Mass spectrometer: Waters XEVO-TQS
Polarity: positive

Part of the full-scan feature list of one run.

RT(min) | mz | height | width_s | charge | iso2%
1.92 | 111.203 | 9.0e6 | 16 | - | -
1.92 | 111.075 | 7.8e6 | 16 | - | -
1.92 | 111.396 | 6.4e6 | 18 | - | -
1.92 | 111.908 | 5.7e6 | 10 | - | -
1.92 | 111.331 | 5.4e6 | 20 | - | -
1.92 | 114.085 | 4.5e6 | 49 | - | -
1.92 | 112.036 | 3.5e6 | 24 | - | -
1.92 | 73.675 | 3.1e6 | 155 | - | -
1.92 | 111.972 | 3.0e6 | 29 | - | -
1.92 | 113.189 | 3.0e6 | 108 | - | -
1.92 | 179.212 | 2.8e6 | 20 | - | -
1.92 | 454.093 | 2.8e6 | 24 | - | -
1.92 | 454.157 | 2.8e6 | 12 | - | -
1.92 | 454.349 | 2.7e6 | 14 | - | -
1.92 | 113.381 | 2.7e6 | 14 | - | -
1.92 | 169.094 | 2.2e6 | 24 | - | -
1.92 | 219.042 | 2.0e6 | 18 | - | -
1.95 | 371.179 | 8.9e6 | 14 | - | -
1.95 | 371.243 | 7.4e6 | 10 | - | -
1.95 | 454.413 | 3.8e6 | 16 | - | -
1.95 | 294.985 | 2.8e6 | 20 | - | -
1.95 | 329.305 | 2.8e6 | 20 | - | -
1.95 | 454.477 | 2.5e6 | 18 | - | -
1.95 | 153.213 | 2.0e6 | 18 | - | -
1.99 | 192.148 | 4.2e6 | 12 | - | -
1.99 | 192.083 | 3.6e6 | 24 | - | -
1.99 | 228.199 | 2.8e6 | 10 | - | -
1.99 | 207.196 | 2.6e6 | 22 | - | -
1.99 | 133.873 | 2.6e6 | 67 | - | -
1.99 | 112.740 | 2.5e6 | 27 | - | -
2.02 | 113.125 | 3.3e6 | 55 | - | -
2.02 | 112.356 | 3.1e6 | 22 | - | -
2.02 | 112.804 | 2.8e6 | 27 | - | -
2.02 | 328.920 | 2.8e6 | 29 | - | -
2.02 | 112.868 | 2.5e6 | 35 | - | -
2.02 | 498.141 | 2.4e6 | 27 | - | -
2.02 | 498.333 | 2.3e6 | 18 | - | -
2.06 | 84.818 | 3.0e6 | 35 | - | -
2.06 | 83.922 | 2.6e6 | 22 | - | -
2.06 | 158.016 | 2.2e6 | 16 | - | -
2.06 | 181.646 | 2.1e6 | 10 | - | -
2.06 | 193.620 | 2.1e6 | 29 | - | -
2.06 | 282.883 | 2.0e6 | 14 | - | -
2.09 | 432.260 | 2.1e7 | 6 | - | -
2.09 | 432.004 | 1.6e7 | 6 | - | -
2.09 | 112.932 | 4.0e6 | 24 | - | -
2.09 | 193.748 | 3.6e6 | 96 | - | -
2.09 | 199.448 | 3.4e6 | 61 | - | -
2.09 | 193.812 | 2.8e6 | 41 | - | -
2.12 | 199.255 | 4.3e6 | 98 | - | -
2.12 | 172.104 | 3.1e6 | 22 | - | -
2.12 | 69.192 | 3.0e6 | 33 | - | -
2.12 | 438.407 | 2.5e6 | 20 | - | -
2.12 | 281.026 | 2.5e6 | 24 | - | -
2.12 | 280.642 | 2.1e6 | 14 | - | -
2.12 | 172.168 | 1.9e6 | 20 | - | -
2.16 | 283.139 | 3.2e6 | 45 | - | -
2.16 | 149.691 | 2.6e6 | 12 | - | -
2.16 | 283.395 | 2.6e6 | 20 | - | -
2.16 | 194.581 | 2.5e6 | 49 | - | -
2.16 | 113.637 | 2.2e6 | 14 | - | -
2.19 | 194.133 | 3.2e6 | 59 | - | -
2.19 | 238.893 | 3.0e6 | 24 | - | -
2.19 | 194.453 | 2.5e6 | 29 | - | -
2.19 | 438.343 | 2.3e6 | 18 | - | -
2.19 | 158.336 | 2.0e6 | 10 | - | -
2.23 | 148.794 | 8.2e6 | 12 | - | -
2.23 | 148.987 | 7.2e6 | 10 | - | -
2.23 | 148.923 | 6.9e6 | 10 | - | -
2.23 | 149.115 | 6.5e6 | 10 | - | -
2.23 | 149.051 | 6.1e6 | 16 | - | -
2.23 | 148.730 | 5.6e6 | 18 | - | -
2.23 | 149.243 | 5.5e6 | 10 | - | -
2.23 | 149.179 | 5.0e6 | 16 | - | -
2.23 | 149.307 | 4.3e6 | 10 | - | -
2.23 | 148.602 | 4.3e6 | 10 | - | -
2.23 | 113.061 | 3.4e6 | 57 | - | -
2.23 | 148.538 | 2.9e6 | 8 | - | -
2.23 | 482.391 | 2.8e6 | 8 | - | -
2.23 | 118.312 | 2.4e6 | 43 | - | -
2.23 | 150.331 | 2.4e6 | 20 | - | -
2.23 | 338.525 | 2.4e6 | 22 | - | -
2.23 | 281.282 | 2.3e6 | 20 | - | -
2.23 | 172.360 | 2.2e6 | 16 | - | -
2.23 | 482.071 | 2.1e6 | 16 | - | -
2.23 | 482.135 | 2.0e6 | 18 | - | -
2.23 | 171.784 | 1.9e6 | 22 | - | -
2.26 | 148.859 | 6.4e6 | 14 | - | -
2.26 | 148.666 | 4.8e6 | 14 | - | -
2.26 | 438.086 | 3.7e6 | 18 | - | -
2.26 | 149.819 | 3.3e6 | 45 | - | -
2.26 | 281.154 | 3.3e6 | 18 | - | -
2.26 | 294.792 | 3.1e6 | 18 | - | -
2.26 | 207.004 | 2.9e6 | 59 | - | -
2.26 | 216.673 | 2.6e6 | 24 | - | -
2.26 | 158.208 | 2.4e6 | 24 | - | -
2.26 | 239.021 | 2.3e6 | 20 | - | -
2.26 | 68.616 | 2.3e6 | 75 | - | -
2.26 | 438.471 | 2.2e6 | 20 | - | -
2.26 | 174.281 | 2.1e6 | 20 | - | -
